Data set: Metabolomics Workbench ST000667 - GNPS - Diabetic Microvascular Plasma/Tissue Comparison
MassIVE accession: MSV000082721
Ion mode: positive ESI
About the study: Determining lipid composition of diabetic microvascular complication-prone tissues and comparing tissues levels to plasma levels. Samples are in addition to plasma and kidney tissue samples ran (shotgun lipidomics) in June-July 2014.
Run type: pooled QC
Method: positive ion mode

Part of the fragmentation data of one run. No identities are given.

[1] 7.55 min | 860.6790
184.0727   11 | 802.6272   100 | 860.6782   30

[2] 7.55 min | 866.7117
59.0635   4 | 184.0726   4 | 262.2518   2 | 264.2687   3 | 610.5885   4 | 628.5995   16 | 646.6054   2 | 790.6514   34 | 808.6628   8 | 866.7104   100

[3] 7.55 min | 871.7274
184.0732   12 | 686.6142   14 | 813.6804   100 | 871.7283   19

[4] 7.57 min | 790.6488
184.0727   4 | 185.0754   1 | 262.2520   6 | 264.2671   8 | 598.5844   1 | 605.5457   21 | 610.5873   7 | 612.6024   2 | 628.5946   3 | 790.6467   100

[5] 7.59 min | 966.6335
184.0726   11 | 772.6139   100 | 846.6003   2 | 906.6234   7

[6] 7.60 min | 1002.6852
116.9670   2 | 195.0354   27 | 262.2531   2 | 264.2667   2 | 610.5851   3 | 628.5978   15 | 646.6128   4 | 790.6493   42 | 808.6595   21 | 1002.6863   100

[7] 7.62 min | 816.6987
59.0630   1 | 184.0730   13 | 185.0763   4 | 186.0780   3 | 578.5823   2 | 589.5517   6 | 596.5934   5 | 631.5630   1 | 758.6004   12 | 816.6885   100

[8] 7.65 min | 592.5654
250.2550   6 | 262.2518   47 | 280.2676   8 | 544.5499   7 | 556.5201   8 | 556.5501   12 | 574.5508   100 | 574.6036   4

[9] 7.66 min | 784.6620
284.2974   4 | 390.3115   3 | 586.5941   4 | 599.5035   5 | 603.5666   3 | 604.5975   52 | 622.6102   87 | 643.5748   4 | 766.6386   10 | 784.6594   100

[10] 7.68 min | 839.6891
184.0727   27 | 264.2683   3 | 641.6060   4 | 659.6101   7 | 781.5754   5 | 795.6539   4 | 813.6714   18 | 821.6599   12 | 821.6914   3 | 839.6875   100

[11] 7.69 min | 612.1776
281.0538   15 | 283.0446   18 | 313.2694   18 | 314.2766   34 | 338.2740   21 | 356.0728   12 | 357.0732   28 | 576.5046   92 | 577.4991   13 | 612.1807   100

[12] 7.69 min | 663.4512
327.0789   2 | 383.1385   6 | 439.1995   16 | 495.2613   48 | 551.3251   38 | 607.3849   41 | 663.4460   100

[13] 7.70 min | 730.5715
265.2511   6 | 294.3138   10 | 307.2977   15 | 339.2863   99 | 392.2890   100 | 462.2939   19 | 466.3258   6 | 589.5487   68 | 712.5573   10 | 730.5646   59

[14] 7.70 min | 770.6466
264.2665   28 | 294.3214   7 | 339.2870   14 | 392.2887   9 | 572.5690   14 | 590.5800   45 | 608.5923   8 | 752.5381   5 | 752.6277   100 | 770.6374   45

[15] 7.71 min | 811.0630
284.2944   4 | 612.6019   3 | 627.5806   4 | 630.6115   72 | 648.6233   100 | 751.5716   6 | 792.6631   3

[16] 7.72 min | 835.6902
652.5936   61 | 776.5848   100

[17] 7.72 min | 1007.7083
184.0727   13 | 813.6763   100 | 1007.7001   21

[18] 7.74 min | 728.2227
59.0666   4 | 337.2722   17 | 339.2748   19 | 339.2911   100 | 339.3133   9 | 390.2744   54 | 710.5737   19

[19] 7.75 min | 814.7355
125.0000   4 | 184.0732   100 | 185.0761   25 | 796.6708   11 | 812.0623   7

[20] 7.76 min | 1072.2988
281.0503   4 | 341.0164   4 | 355.0689   16 | 371.0992   16 | 429.0879   11 | 445.1168   11 | 503.1036   5 | 519.1345   2 | 1037.2607   12 | 1072.2959   100

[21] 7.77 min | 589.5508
69.0510   1 | 307.3018   12 | 589.5552   100

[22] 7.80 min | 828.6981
264.2680   5 | 265.2721   5 | 618.6042   4 | 629.6005   8 | 630.6050   26 | 646.6064   4 | 647.6107   9 | 648.6132   29 | 666.6262   5 | 810.6656   100

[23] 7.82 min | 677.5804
59.0625   100 | 246.2262   15 | 379.2796   79 | 380.2892   70 | 380.3097   18 | 382.2994   63 | 405.3055   35 | 600.4905   34 | 600.5193   20 | 660.5172   53

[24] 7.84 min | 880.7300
184.0723   34 | 642.6104   10 | 820.5583   24 | 821.5483   18 | 822.6368   20 | 838.7015   17 | 842.6383   18 | 842.6592   32 | 850.6559   11 | 880.7299   100

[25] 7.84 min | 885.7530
59.0625   27 | 184.0726   22 | 629.6079   8 | 647.6036   30 | 798.5129   9 | 809.6501   68 | 827.6848   100 | 827.7114   48 | 833.1236   6 | 845.6682   6

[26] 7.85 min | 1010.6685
184.0725   13 | 815.6934   11 | 816.6010   2 | 816.6871   100

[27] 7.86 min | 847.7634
184.0737   16 | 662.6083   16 | 789.6772   100

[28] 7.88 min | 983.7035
184.0725   12 | 789.6739   100 | 983.6996   21

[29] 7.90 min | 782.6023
264.2678   3 | 388.2589   6 | 390.2727   5 | 391.3172   16 | 392.2849   4 | 393.3319   5 | 395.3514   10 | 602.5654   2 | 641.5848   17 | 782.5975   100

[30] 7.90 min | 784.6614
252.2674   3 | 264.2676   23 | 282.2783   5 | 574.5862   4 | 586.5868   22 | 588.6011   4 | 604.5967   62 | 622.6072   10 | 766.6470   100 | 784.6570   27
